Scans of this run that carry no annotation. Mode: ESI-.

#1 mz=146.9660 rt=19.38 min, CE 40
abundant [over 30%]: 61.988 | less abundant [5 to 30%]: 83.690

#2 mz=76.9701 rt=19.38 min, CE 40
abundant [over 30%]: 76.970 | low abundance [up to 5%]: 59.967	59.985

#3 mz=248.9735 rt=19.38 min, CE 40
abundant [over 30%]: 248.974 | less abundant [5 to 30%]: 78.959	93.034	137.024	200.856	233.854 | low abundance [up to 5%]: 230.873

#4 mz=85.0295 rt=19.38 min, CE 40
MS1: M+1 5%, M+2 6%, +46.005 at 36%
abundant [over 30%]: 54.185	55.841	57.328	61.989	64.532	78.000	85.030

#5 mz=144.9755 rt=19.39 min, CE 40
abundant [over 30%]: 51.296	100.180

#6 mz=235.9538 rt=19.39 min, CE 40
abundant [over 30%]: 61.988	221.151 | less abundant [5 to 30%]: 90.993	148.892	169.884	189.099	189.851	206.127

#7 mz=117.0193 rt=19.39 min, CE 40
abundant [over 30%]: 99.926

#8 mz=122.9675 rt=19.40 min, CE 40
abundant [over 30%]: 53.050	60.303	65.963	87.808

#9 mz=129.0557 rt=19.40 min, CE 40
abundant [over 30%]: 52.908	59.193	69.202	98.783

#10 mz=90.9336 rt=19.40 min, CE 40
abundant [over 30%]: 74.991 | less abundant [5 to 30%]: 59.967	90.933 | low abundance [up to 5%]: 75.962

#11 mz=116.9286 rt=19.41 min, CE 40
abundant [over 30%]: 100.926 | low abundance [up to 5%]: 64.839	79.529	105.533

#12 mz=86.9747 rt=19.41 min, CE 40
abundant [over 30%]: 78.959 | low abundance [up to 5%]: 57.015	76.980

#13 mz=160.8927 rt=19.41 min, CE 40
abundant [over 30%]: 160.893 | less abundant [5 to 30%]: 60.993	116.928 | low abundance [up to 5%]: 59.014	71.014	72.880	72.970	73.029	85.030	131.035	143.890

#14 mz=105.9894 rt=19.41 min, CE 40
abundant [over 30%]: 59.996	78.959 | less abundant [5 to 30%]: 50.951	54.537	59.655	62.378	75.607

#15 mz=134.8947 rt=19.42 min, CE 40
abundant [over 30%]: 134.895 | less abundant [5 to 30%]: 93.035	99.926 | low abundance [up to 5%]: 57.026

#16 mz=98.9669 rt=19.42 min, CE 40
abundant [over 30%]: 84.070

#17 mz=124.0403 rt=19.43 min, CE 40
abundant [over 30%]: 78.371	124.040

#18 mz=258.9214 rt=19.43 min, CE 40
abundant [over 30%]: 214.914	240.911	258.920 | less abundant [5 to 30%]: 76.980	78.959	101.914	116.929	118.918	187.128

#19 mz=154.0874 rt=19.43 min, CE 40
abundant [over 30%]: 61.988	127.026	154.087 | less abundant [5 to 30%]: 85.004

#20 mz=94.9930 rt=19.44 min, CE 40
abundant [over 30%]: 76.970 | less abundant [5 to 30%]: 94.993 | low abundance [up to 5%]: 78.959

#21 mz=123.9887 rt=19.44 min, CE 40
abundant [over 30%]: 54.352	58.906	62.964	66.431	78.423	96.768	112.315

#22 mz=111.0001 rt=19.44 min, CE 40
abundant [over 30%]: 65.999	111.000 | less abundant [5 to 30%]: 65.649	82.765	97.706

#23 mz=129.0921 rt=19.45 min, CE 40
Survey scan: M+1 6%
abundant [over 30%]: 129.092 | less abundant [5 to 30%]: 56.439	60.844	83.690	85.352

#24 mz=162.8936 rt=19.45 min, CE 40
abundant [over 30%]: 116.921	133.066	162.894 | less abundant [5 to 30%]: 147.082

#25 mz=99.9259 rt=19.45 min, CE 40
abundant [over 30%]: 99.926 | low abundance [up to 5%]: 60.886	88.774

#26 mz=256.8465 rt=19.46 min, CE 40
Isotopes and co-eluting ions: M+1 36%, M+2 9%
abundant [over 30%]: 116.929 | less abundant [5 to 30%]: 78.959 | low abundance [up to 5%]: 71.081	99.926	156.895	160.824	196.896	226.863	230.851

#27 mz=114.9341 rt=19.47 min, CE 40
abundant [over 30%]: 97.931	114.934 | low abundance [up to 5%]: 96.084

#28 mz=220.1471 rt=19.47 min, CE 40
abundant [over 30%]: 220.147 | less abundant [5 to 30%]: 148.053	205.124 | low abundance [up to 5%]: 55.036	55.039	55.044	115.115	116.928	141.986	175.994

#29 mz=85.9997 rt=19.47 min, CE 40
abundant [over 30%]: 86.000 | less abundant [5 to 30%]: 56.854	76.720

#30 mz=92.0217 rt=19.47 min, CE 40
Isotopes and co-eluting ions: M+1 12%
abundant [over 30%]: 75.990 | less abundant [5 to 30%]: 59.967	74.991	75.994

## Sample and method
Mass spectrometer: Thermo Q Exactive HF-X Orbitrap
Study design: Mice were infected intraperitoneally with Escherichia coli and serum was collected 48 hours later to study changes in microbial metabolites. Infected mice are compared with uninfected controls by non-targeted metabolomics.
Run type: pooled QC
Method: negative ion data-dependent MS/MS
Run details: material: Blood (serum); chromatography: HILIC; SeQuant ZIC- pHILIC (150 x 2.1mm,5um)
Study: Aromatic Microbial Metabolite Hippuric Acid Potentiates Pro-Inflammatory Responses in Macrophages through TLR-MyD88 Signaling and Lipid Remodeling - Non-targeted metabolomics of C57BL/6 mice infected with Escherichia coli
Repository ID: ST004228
